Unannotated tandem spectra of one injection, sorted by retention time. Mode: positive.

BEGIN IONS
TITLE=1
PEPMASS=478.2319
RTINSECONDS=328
126.948 8
139.038 7
175.108 7
254.139 6
257.874 7
264.152 9
289.158 8
343.151 6
349.210 7
351.134 6
357.139 7
368.229 6
383.240 6
387.146 9
388.683 8
388.758 7
395.117 7
401.349 6
405.025 9
410.243 7
414.262 7
415.272 6
427.158 6
429.199 6
433.156 7
436.335 7
441.329 6
447.172 6
449.436 6
457.165 6
457.327 6
459.705 6
467.130 9
476.133 7
476.301 8
478.233 999
END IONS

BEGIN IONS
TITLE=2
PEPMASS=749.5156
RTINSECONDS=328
190.090 35
219.096 29
235.803 26
247.122 30
265.255 29
275.092 38
367.203 38
376.236 31
384.171 35
387.252 37
411.229 55
429.213 32
445.231 37
475.196 26
480.238 20
502.771 29
519.328 29
553.382 29
577.375 33
592.169 40
623.371 32
625.422 35
651.399 50
668.688 26
695.246 32
705.644 37
712.487 26
713.406 26
728.452 25
729.482 45
731.508 29
732.537 30
745.475 42
746.496 35
747.500 255
749.516 999
END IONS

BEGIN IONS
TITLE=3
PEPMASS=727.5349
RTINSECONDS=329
133.098 104
139.074 108
145.097 144
148.112 117
159.118 142
171.119 106
189.164 114
213.162 131
225.147 137
226.948 117
255.168 125
292.195 158
302.269 110
309.206 123
333.255 117
483.379 121
617.084 108
619.464 142
637.474 127
638.491 127
639.774 104
655.488 466
656.501 202
673.503 677
674.504 445
675.532 133
688.509 108
691.511 999
692.519 539
694.571 117
708.842 114
709.523 437
710.522 350
711.523 108
723.997 119
727.540 285
END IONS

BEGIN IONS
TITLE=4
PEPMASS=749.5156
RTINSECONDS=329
260.056 74
265.145 105
274.139 74
299.239 97
305.148 96
307.678 84
313.173 80
334.236 102
373.123 72
400.185 78
401.114 84
406.292 82
411.230 135
425.223 86
432.167 82
451.083 90
464.827 109
475.925 105
477.094 74
480.242 84
489.190 100
566.939 76
570.181 80
572.855 80
576.070 76
631.790 86
657.373 96
663.336 78
701.469 72
711.478 78
712.503 72
745.466 78
746.475 127
747.002 97
747.495 470
749.516 999
END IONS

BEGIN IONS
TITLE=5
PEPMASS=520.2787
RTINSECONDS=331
153.094 76
165.054 76
207.098 66
212.216 60
240.197 67
288.181 55
306.173 91
340.186 58
359.294 67
386.473 63
389.248 62
395.996 59
401.229 63
402.654 58
406.128 55
423.222 60
432.985 62
438.841 59
439.141 60
453.188 66
478.210 98
480.116 60
480.220 62
480.992 64
486.381 62
489.482 117
491.014 55
498.493 590
498.656 85
498.989 165
505.032 72
507.497 262
507.978 67
509.997 67
518.145 95
520.280 999
END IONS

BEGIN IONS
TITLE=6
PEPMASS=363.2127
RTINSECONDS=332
121.062 33
125.091 28
139.118 44
161.091 32
199.150 31
205.902 27
212.207 36
221.130 28
226.950 61
229.227 30
233.079 29
252.002 42
253.137 38
283.072 33
293.101 29
294.046 29
303.669 29
307.182 29
315.180 27
318.247 28
319.057 29
321.915 55
322.015 29
324.183 50
326.232 29
331.194 35
333.022 47
335.256 33
337.018 29
338.906 53
343.233 41
344.255 36
345.208 29
360.249 53
361.234 108
363.214 999
END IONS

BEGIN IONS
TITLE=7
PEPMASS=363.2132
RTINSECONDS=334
123.113 71
125.098 62
128.105 51
133.059 69
135.117 49
136.977 57
157.102 60
159.117 47
192.988 58
213.144 48
231.175 54
252.090 58
253.093 139
256.872 53
263.104 61
269.192 49
275.135 56
279.097 56
284.258 52
286.309 53
297.101 67
299.153 67
301.235 51
305.204 51
326.214 67
329.205 48
332.884 61
334.265 48
343.210 53
345.034 97
346.195 58
347.119 60
347.214 51
348.864 53
361.236 284
363.212 999
END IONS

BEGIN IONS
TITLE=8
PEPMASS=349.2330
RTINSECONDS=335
102.048 52
109.065 61
136.018 57
148.082 70
150.048 59
156.031 81
158.921 61
160.075 58
169.105 83
185.151 76
213.069 65
221.984 57
229.085 50
229.109 76
232.872 57
236.170 57
247.091 48
253.182 51
256.875 51
259.138 84
267.034 61
274.191 52
292.839 73
293.169 54
303.190 51
305.235 75
311.200 63
321.155 63
325.054 50
326.390 68
327.931 58
332.234 48
339.152 66
343.174 55
347.215 345
349.233 999
END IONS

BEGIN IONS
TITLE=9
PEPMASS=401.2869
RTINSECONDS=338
107.087 77
159.122 91
166.032 87
175.008 87
178.996 81
212.170 79
226.179 77
243.074 79
257.133 81
258.005 95
284.178 77
295.190 95
311.881 81
325.194 93
339.159 100
339.658 87
341.237 85
345.208 87
346.119 93
352.132 89
356.929 95
358.150 79
358.231 83
373.042 93
381.252 100
382.231 83
383.143 95
385.261 83
388.840 99
390.749 184
399.185 89
399.213 189
399.268 97
399.409 126
399.754 184
401.286 999
END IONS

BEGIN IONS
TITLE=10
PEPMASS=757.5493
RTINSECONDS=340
106.072 585
141.123 571
157.105 728
173.143 728
175.113 628
247.163 628
250.135 557
296.135 999
329.180 728
365.196 571
377.101 599
405.162 571
415.272 628
418.942 571
455.091 614
506.339 571
524.826 614
601.403 785
617.375 599
650.385 571
667.500 714
668.771 599
669.280 614
687.501 571
694.208 771
699.509 685
713.061 585
721.519 585
722.533 828
725.495 614
734.327 571
735.525 614
739.535 657
743.511 913
749.533 628
757.546 985
END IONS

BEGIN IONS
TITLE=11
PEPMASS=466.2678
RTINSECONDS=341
129.071 37
190.868 35
212.196 38
223.070 40
242.929 40
246.078 38
252.131 50
261.103 43
295.231 40
307.137 50
318.144 37
321.126 43
331.230 44
335.836 39
341.402 44
367.062 37
369.139 36
386.148 36
387.029 50
389.166 38
397.161 36
397.205 38
407.895 47
418.878 48
426.190 37
430.711 45
436.235 40
450.779 38
462.903 38
463.225 54
463.255 92
463.309 43
463.944 40
464.235 189
464.368 39
466.267 999
END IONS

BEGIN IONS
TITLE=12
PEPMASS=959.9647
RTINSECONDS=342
252.985 92
273.184 67
317.215 73
373.104 79
442.196 70
466.687 78
478.721 62
484.351 60
531.233 92
540.314 75
557.271 60
575.354 60
586.594 60
603.230 71
633.742 67
659.712 70
691.300 67
747.486 83
748.607 73
783.347 71
783.865 70
818.931 65
838.451 79
848.990 73
850.295 62
881.404 68
896.232 65
902.392 81
921.976 83
940.982 68
943.469 62
949.966 70
956.979 76
957.510 62
957.974 84
959.963 999
END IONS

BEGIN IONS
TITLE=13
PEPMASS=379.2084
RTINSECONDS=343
115.052 57
119.090 59
138.141 68
153.050 65
181.046 59
191.110 59
212.167 74
213.168 74
234.162 74
234.195 69
263.078 56
264.996 78
283.239 81
296.193 54
297.129 63
297.235 66
302.889 74
306.666 68
307.133 53
316.152 60
333.182 63
333.295 54
351.206 65
352.080 57
360.672 65
364.177 54
364.223 148
372.222 74
376.240 59
377.677 59
379.208 999
END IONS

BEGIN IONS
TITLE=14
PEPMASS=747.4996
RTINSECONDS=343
63.033 61
135.133 87
201.160 92
248.159 60
255.000 68
276.196 95
329.097 74
365.196 58
372.289 82
375.302 71
375.838 60
379.210 61
399.143 69
411.245 129
415.255 68
423.153 69
443.142 65
598.780 60
639.155 60
639.447 60
647.029 63
674.873 71
703.473 61
704.112 74
708.550 76
710.899 61
711.489 63
729.495 118
730.482 71
730.546 61
733.491 61
734.100 69
745.034 58
745.434 82
745.482 98
747.499 999
END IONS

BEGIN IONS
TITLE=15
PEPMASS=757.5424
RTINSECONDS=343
109.063 269
119.085 275
121.099 293
137.107 275
141.126 275
145.097 281
161.129 319
179.105 375
199.147 281
203.153 269
224.163 319
227.175 418
257.191 337
273.197 275
299.232 275
301.274 350
328.342 343
361.311 269
398.142 387
409.226 293
529.176 269
554.282 293
587.206 287
597.199 300
613.489 306
629.051 368
667.506 387
679.483 281
684.858 293
704.510 375
722.531 275
725.501 269
733.815 312
743.500 319
755.480 306
757.535 999
END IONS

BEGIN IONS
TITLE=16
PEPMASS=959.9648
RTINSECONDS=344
227.026 60
236.127 47
240.805 47
325.169 57
344.222 70
346.193 47
359.234 51
417.257 54
426.192 57
435.234 47
527.616 51
529.286 46
591.298 82
608.172 75
613.204 55
635.051 47
666.328 60
676.420 55
690.845 47
705.391 74
719.346 52
763.537 61
780.511 45
810.166 52
867.127 48
874.316 64
878.015 47
880.524 54
884.171 47
886.878 45
889.156 45
894.981 59
922.042 55
946.834 46
949.991 55
959.961 999
END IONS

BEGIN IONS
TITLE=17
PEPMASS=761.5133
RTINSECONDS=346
107.046 86
138.064 104
173.094 81
174.135 77
267.181 84
286.191 82
297.184 79
335.172 88
356.136 94
357.143 107
365.207 79
370.149 82
381.170 88
382.224 79
432.225 84
448.209 111
455.206 100
458.784 84
527.369 77
543.181 117
557.868 98
594.798 98
632.355 77
651.436 88
661.277 77
680.796 94
682.792 77
693.542 77
700.873 79
722.543 128
737.567 82
741.480 104
743.505 86
744.516 119
759.498 466
761.517 999
END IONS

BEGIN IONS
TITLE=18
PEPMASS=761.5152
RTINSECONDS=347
123.122 77
179.097 56
206.208 67
223.076 58
231.108 59
267.191 48
290.178 55
296.237 52
317.282 64
339.244 57
365.280 61
385.148 52
397.249 52
401.186 50
403.209 51
407.213 58
411.236 51
476.277 48
514.820 62
518.394 50
593.207 50
603.469 48
622.882 50
637.923 62
643.475 57
648.990 52
667.505 52
709.011 53
725.535 50
742.418 50
743.389 48
743.498 100
744.518 76
745.518 53
759.497 221
761.514 999
END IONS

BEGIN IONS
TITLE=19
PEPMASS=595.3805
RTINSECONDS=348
165.087 22
226.943 19
235.092 22
243.118 22
250.135 20
252.195 24
279.137 22
293.132 20
306.070 20
311.189 23
319.190 35
320.195 22
323.270 26
354.268 21
357.154 21
375.251 53
382.746 19
413.230 25
415.479 20
460.136 19
463.216 20
485.841 19
497.843 19
507.338 26
511.678 26
528.110 20
533.381 179
534.385 29
538.155 22
551.387 62
552.399 33
556.806 22
558.841 20
568.633 22
593.380 28
595.381 999
END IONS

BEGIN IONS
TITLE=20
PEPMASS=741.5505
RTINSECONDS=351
147.117 187
171.116 144
173.075 100
187.144 171
191.144 85
197.139 88
201.175 78
211.151 78
217.203 100
229.202 106
241.210 90
247.175 77
286.100 79
301.254 77
319.271 88
361.310 94
533.431 106
587.404 84
633.486 141
651.492 178
652.512 90
669.501 157
683.498 79
687.517 278
688.514 178
689.530 104
703.525 84
704.506 84
705.530 558
706.531 194
707.533 171
723.537 999
724.542 381
725.541 240
739.405 82
741.547 484
END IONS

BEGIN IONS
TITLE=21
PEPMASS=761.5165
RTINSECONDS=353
211.147 12
226.951 12
249.144 12
350.244 12
372.241 16
373.267 15
393.118 13
409.220 23
411.236 16
481.316 14
482.281 12
523.329 18
547.774 12
623.382 15
624.388 14
625.392 23
626.390 15
649.400 18
665.403 16
672.399 12
679.519 13
683.504 13
695.357 13
708.433 13
725.491 39
726.491 20
741.503 19
743.506 39
744.510 31
745.515 13
757.475 20
758.123 13
758.429 13
758.490 19
759.499 85
761.517 999
END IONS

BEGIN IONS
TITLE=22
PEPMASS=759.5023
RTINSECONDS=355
163.118 81
230.126 86
277.186 93
297.105 90
305.170 98
312.173 90
322.108 86
349.236 98
350.748 95
361.213 90
379.145 88
380.733 86
381.769 107
383.169 90
389.747 141
390.259 86
411.227 188
412.223 117
419.270 119
439.338 116
517.054 105
523.359 83
585.411 86
587.422 95
625.389 186
687.820 93
719.527 114
725.491 183
727.492 93
741.482 105
743.509 395
744.500 160
745.513 154
746.514 121
757.485 114
759.498 999
END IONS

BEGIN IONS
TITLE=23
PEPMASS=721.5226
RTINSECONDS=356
121.103 93
133.099 137
147.110 135
151.155 90
157.105 88
189.189 111
199.147 96
201.133 133
221.092 93
242.281 90
257.221 93
273.183 177
283.239 102
285.259 125
291.194 112
319.262 130
364.284 140
365.254 90
530.413 117
581.378 91
595.451 129
614.487 130
631.469 176
646.376 91
649.475 199
650.480 101
651.501 120
667.486 355
668.506 194
685.501 999
686.505 247
687.499 168
703.516 496
704.521 255
719.502 172
719.577 117
END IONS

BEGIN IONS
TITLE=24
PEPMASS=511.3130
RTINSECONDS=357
135.080 64
145.099 65
196.000 54
204.961 54
211.061 56
222.046 57
242.929 78
255.073 69
271.197 50
275.214 50
300.114 132
302.138 58
302.179 61
307.172 60
336.248 60
387.229 74
449.820 56
452.437 82
459.189 50
475.239 54
481.202 46
482.159 77
509.209 89
509.266 57
509.357 57
511.314 999
END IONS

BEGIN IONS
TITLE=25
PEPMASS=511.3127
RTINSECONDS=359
71.047 22
131.092 16
190.085 17
234.177 40
254.063 17
269.064 17
272.178 18
285.246 18
293.199 18
300.119 103
301.127 54
313.116 20
333.818 21
352.180 19
355.411 28
364.884 18
385.656 27
390.243 35
390.758 19
393.248 20
403.257 22
403.725 18
406.441 18
416.355 18
430.699 19
431.935 19
449.407 17
454.204 24
454.726 19
469.887 22
478.338 17
480.923 19
481.307 20
508.263 20
509.118 20
511.313 999
END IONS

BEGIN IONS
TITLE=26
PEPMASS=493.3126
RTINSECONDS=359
129.028 75
130.018 90
142.063 73
149.097 98
155.066 84
156.071 92
160.080 90
164.040 112
185.126 75
186.086 73
204.924 84
213.204 75
240.102 90
249.157 73
259.113 73
260.123 122
278.137 80
295.871 71
336.193 110
371.161 145
373.857 112
382.251 75
404.009 96
410.080 110
413.501 96
423.230 77
431.162 82
441.217 77
451.654 73
453.174 92
457.127 86
476.288 112
484.232 84
491.270 86
491.711 90
493.312 999
END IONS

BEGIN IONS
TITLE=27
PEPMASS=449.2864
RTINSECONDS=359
111.105 64
137.058 113
180.137 64
182.084 69
187.051 60
198.129 71
199.091 61
216.084 87
231.895 71
250.938 64
289.179 72
297.142 64
302.131 61
316.244 66
337.148 74
347.163 66
359.060 76
365.180 90
368.743 80
371.234 58
373.915 72
377.140 58
382.251 71
383.150 60
383.419 63
384.742 77
386.845 60
389.256 87
390.244 82
390.754 69
391.253 68
418.254 80
419.187 74
440.657 84
447.278 77
449.288 999
END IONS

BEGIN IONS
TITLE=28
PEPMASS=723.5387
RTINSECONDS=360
108.090 90
123.085 99
139.081 90
145.104 102
155.105 92
161.135 116
276.212 106
371.165 93
373.319 88
402.298 88
448.306 90
461.713 104
485.379 95
511.426 130
529.424 114
530.421 123
613.460 161
631.476 291
649.476 225
651.485 102
667.490 874
668.495 468
669.506 196
685.503 999
686.503 545
687.519 248
688.512 111
691.504 92
703.508 661
704.512 397
705.525 173
706.532 241
709.521 121
719.492 130
720.312 125
721.520 144
END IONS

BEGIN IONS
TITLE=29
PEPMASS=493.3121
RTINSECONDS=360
119.084 32
142.123 25
156.138 34
157.144 33
165.140 35
171.063 26
171.099 28
190.047 27
193.129 33
212.201 38
213.042 32
213.201 69
214.195 25
217.946 30
241.080 38
243.118 26
249.144 30
252.106 28
258.188 28
259.115 27
260.124 31
262.134 30
267.152 25
278.134 25
360.215 37
361.255 25
401.169 25
404.149 30
407.674 32
420.245 28
421.229 30
421.721 25
435.853 28
490.176 28
491.325 30
493.310 999
END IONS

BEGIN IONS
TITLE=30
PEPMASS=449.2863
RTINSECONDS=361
95.088 50
100.989 85
109.063 64
129.051 42
141.135 53
186.078 44
199.164 42
211.136 60
212.207 54
215.087 43
267.129 68
286.077 44
307.940 43
316.181 48
323.159 45
323.656 48
326.887 46
337.163 51
365.173 48
368.245 53
370.875 45
383.182 53
384.160 98
384.894 51
385.726 47
390.249 104
390.766 99
391.124 47
391.750 49
393.343 54
404.285 49
410.193 44
442.196 54
444.152 43
447.312 45
449.286 999
END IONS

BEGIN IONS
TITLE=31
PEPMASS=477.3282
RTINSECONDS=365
140.963 23
161.134 22
175.145 22
234.191 33
239.230 24
242.061 36
250.179 27
266.069 28
266.136 45
270.146 26
279.124 38
282.170 32
315.194 28
316.078 25
338.218 33
359.222 25
366.136 32
381.322 25
386.192 32
390.256 26
392.164 25
399.326 29
399.664 24
399.963 25
409.182 23
410.443 23
416.229 25
422.179 25
432.171 23
433.193 23
437.197 23
443.205 24
448.724 26
474.121 24
475.322 54
477.330 999
END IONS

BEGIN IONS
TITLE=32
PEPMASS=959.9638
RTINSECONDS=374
126.097 62
168.940 62
203.144 62
210.119 54
247.169 57
267.165 50
349.236 86
353.253 53
362.982 76
370.237 53
371.159 55
455.087 61
462.299 55
507.257 53
515.328 68
591.646 57
596.240 51
610.102 53
619.330 55
639.372 65
724.795 69
726.339 53
733.362 62
742.916 72
772.748 60
779.724 53
804.313 60
810.817 57
868.810 55
869.467 53
879.549 51
888.829 53
900.461 57
915.051 51
919.397 57
959.964 999
END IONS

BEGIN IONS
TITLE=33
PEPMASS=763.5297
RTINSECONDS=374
112.064 48
261.141 43
297.009 45
337.197 44
341.152 41
358.182 46
381.170 53
405.314 64
409.228 41
430.910 42
438.108 51
481.206 48
486.881 48
515.326 55
530.344 44
561.149 47
594.700 46
601.193 58
662.383 55
725.484 92
726.502 80
737.345 51
738.442 42
742.488 75
743.507 91
744.494 65
745.513 72
746.485 45
757.904 51
759.497 135
760.502 146
761.080 44
761.512 999
761.617 64
761.712 45
763.528 860
END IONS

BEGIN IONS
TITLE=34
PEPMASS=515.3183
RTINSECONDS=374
100.889 58
145.049 43
157.105 48
158.087 44
161.091 41
173.996 46
181.156 46
204.070 62
226.951 44
227.089 53
239.892 54
243.136 40
264.238 46
266.976 52
271.145 60
273.984 50
317.179 40
336.131 72
353.118 66
371.149 49
417.713 73
428.236 43
436.272 42
446.176 43
448.293 46
450.188 43
451.299 49
457.817 42
475.200 50
507.190 44
510.710 54
512.188 58
512.312 57
513.187 41
513.281 41
515.317 999
END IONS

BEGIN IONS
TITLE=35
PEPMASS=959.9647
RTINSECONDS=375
125.060 71
181.124 78
205.118 105
226.942 69
287.195 76
338.269 87
363.164 75
382.714 69
395.984 80
401.094 69
404.177 71
436.846 78
445.735 76
466.210 71
467.212 75
467.900 75
470.742 78
482.220 71
506.450 108
615.290 76
632.365 85
646.715 96
660.903 84
694.632 80
699.430 75
829.398 75
841.219 80
843.489 76
866.863 73
868.722 76
869.396 71
885.006 78
892.095 73
892.381 73
955.501 80
959.961 999
END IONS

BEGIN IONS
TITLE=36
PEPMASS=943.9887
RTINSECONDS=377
125.058 86
256.145 82
265.103 67
270.974 67
311.126 82
355.197 64
364.063 73
364.249 67
367.132 55
371.176 64
428.854 89
478.268 69
529.368 76
543.283 69
637.069 64
657.791 69
659.936 82
739.378 86
746.474 80
748.073 75
774.703 67
779.357 64
813.529 82
842.651 67
850.951 73
926.459 65
941.482 65
943.992 999
END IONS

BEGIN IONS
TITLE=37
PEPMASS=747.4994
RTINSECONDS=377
97.031 80
158.961 92
227.176 78
237.132 76
257.226 82
277.116 66
301.253 66
313.271 68
384.176 75
412.243 66
423.304 66
451.278 75
479.266 80
489.309 75
493.734 76
497.305 71
541.267 85
561.238 76
583.479 85
620.723 78
629.536 83
633.251 69
639.130 76
693.348 68
699.383 76
711.453 73
719.148 69
725.481 75
729.492 82
729.577 82
731.498 68
743.469 144
743.665 97
744.504 184
745.491 149
747.499 999
END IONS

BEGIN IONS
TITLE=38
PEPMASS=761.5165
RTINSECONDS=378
173.039 12
297.939 12
339.192 13
344.059 12
367.213 16
371.167 12
389.240 13
402.829 12
410.227 13
411.237 24
412.238 27
441.986 12
522.376 15
540.920 12
552.289 16
569.705 13
587.191 16
587.357 20
599.428 13
613.455 13
624.393 14
675.390 14
710.151 12
710.681 12
718.385 14
725.484 36
726.499 16
733.211 13
741.322 13
743.498 38
744.504 17
745.515 12
759.017 15
759.497 150
759.639 15
761.515 999
END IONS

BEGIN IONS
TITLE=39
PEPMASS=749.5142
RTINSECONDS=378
173.039 25
285.236 27
297.922 25
317.108 25
321.173 32
323.162 23
337.190 27
348.901 33
351.124 31
365.199 23
367.199 25
402.710 29
409.246 22
414.278 22
448.926 23
450.141 25
529.501 23
559.392 31
578.370 22
627.201 31
633.833 22
651.407 39
687.037 23
687.412 29
691.112 24
698.025 35
704.825 34
709.769 28
712.476 23
728.433 23
732.486 29
739.963 25
745.485 33
746.503 36
747.500 141
749.512 999
END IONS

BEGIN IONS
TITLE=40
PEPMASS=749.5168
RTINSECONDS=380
137.055 12
199.024 10
212.198 9
226.951 10
227.050 12
227.143 13
248.137 10
250.176 11
285.249 9
314.121 12
317.247 10
356.726 11
381.186 13
383.250 13
383.739 9
451.257 10
471.304 10
556.162 10
566.409 10
604.345 10
645.339 11
651.141 12
651.407 27
652.403 19
653.770 10
680.760 13
698.110 10
717.452 10
735.330 10
745.499 18
746.483 21
746.994 11
747.393 10
747.496 53
747.976 13
749.515 999
END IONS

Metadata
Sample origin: Cyanobacteria
Instrument: maXis
Preparation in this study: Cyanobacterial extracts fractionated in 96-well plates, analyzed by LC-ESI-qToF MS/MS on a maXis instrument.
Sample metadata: method: LC-ESI-qToF MS/MS, maXis
Project: Cyanobacteria
